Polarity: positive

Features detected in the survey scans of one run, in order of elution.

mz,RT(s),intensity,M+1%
128.957,775,1.4e1,-
363.318,775,8.1e0,-
531.283,775,4.1e0,-
102.128,776,7.1e0,-
171.148,776,5.1e0,-
306.895,776,5.1e0,-
509.289,776,8.1e0,-
473.355,776,5.1e0,-
140.997,777,3.3e1,-
182.971,777,3.0e1,-
100.013,777,1.7e1,-
308.883,777,3.0e0,-
112.395,777,2.0e0,-
337.276,778,3.5e1,-
284.921,778,1.1e1,-
166.981,778,4.1e0,-
256.919,779,8.1e0,-
244.896,779,7.1e0,-
145.961,780,2.3e1,-
117.966,780,9.1e0,-
186.974,780,3.7e1,-
113.514,780,4.1e0,-
100.949,780,3.0e0,-
265.884,780,3.0e0,-
111.427,780,3.0e0,-
158.966,781,3.5e1,-
241.890,781,2.6e1,-
113.962,781,2.6e1,-
101.009,781,8.0e0,-
102.516,782,5.1e0,-
391.832,782,4.1e0,-
112.293,782,3.0e0,-
242.876,782,3.0e0,-
112.521,782,2.6e1,-
114.016,782,8.1e0,-
161.976,782,7.1e0,-
101.966,782,7.1e0,-
117.962,783,1.3e1,-
157.001,783,1.1e1,-
147.969,783,3.0e0,-
113.017,784,2.7e1,-
130.965,784,8.5e0,-
385.312,784,8.1e0,-
274.866,784,6.1e0,-
138.983,785,1.4e1,-
140.961,785,7.4e0,-
112.518,785,2.3e1,-
157.996,785,1.3e1,-
109.525,785,5.1e0,-
125.966,786,1.3e1,-
119.952,786,3.0e0,-
182.967,786,3.4e1,-
137.971,786,1.6e1,-
128.952,786,1.6e1,-
183.987,786,6.1e0,-
102.124,786,6.1e0,-
131.533,786,4.1e0,-
207.017,787,4.1e0,-
155.969,787,3.0e0,-
169.981,788,8.1e0,-
591.095,788,2.0e0,-
178.988,789,8.1e0,-
146.986,789,5.1e0,-
241.888,789,2.8e1,-
195.998,789,8.1e0,-
101.013,790,7.1e0,-
282.919,790,5.1e0,-
195.998,790,8.1e0,-
183.953,790,6.2e0,-
201.010,790,3.0e0,-
256.913,791,1.0e1,-
417.241,791,9.1e0,-
114.017,791,9.1e0,-
639.139,791,4.1e0,-
117.958,792,1.3e1,-
126.970,792,9.1e0,-
149.022,792,7.5e0,-
112.467,792,3.0e0,-
159.972,793,9.1e0,-
337.275,793,2.5e1,-
109.017,793,2.0e0,-
417.248,794,1.2e1,-
167.991,794,7.1e0,-
101.506,794,7.1e0,-
185.991,794,6.1e0,-
239.899,794,4.5e0,-
112.517,794,2.0e1,-
138.973,794,1.0e1,-
102.507,794,4.8e0,-
306.875,794,4.1e0,-
121.028,794,2.0e0,-
110.019,795,2.8e1,-
101.077,795,1.3e1,-
117.963,795,1.2e1,-
282.912,795,6.1e0,-
113.350,795,2.0e0,-
225.002,795,6.1e0,-
137.966,796,1.8e1,-
149.986,796,4.1e0,-
566.558,796,5.1e0,-
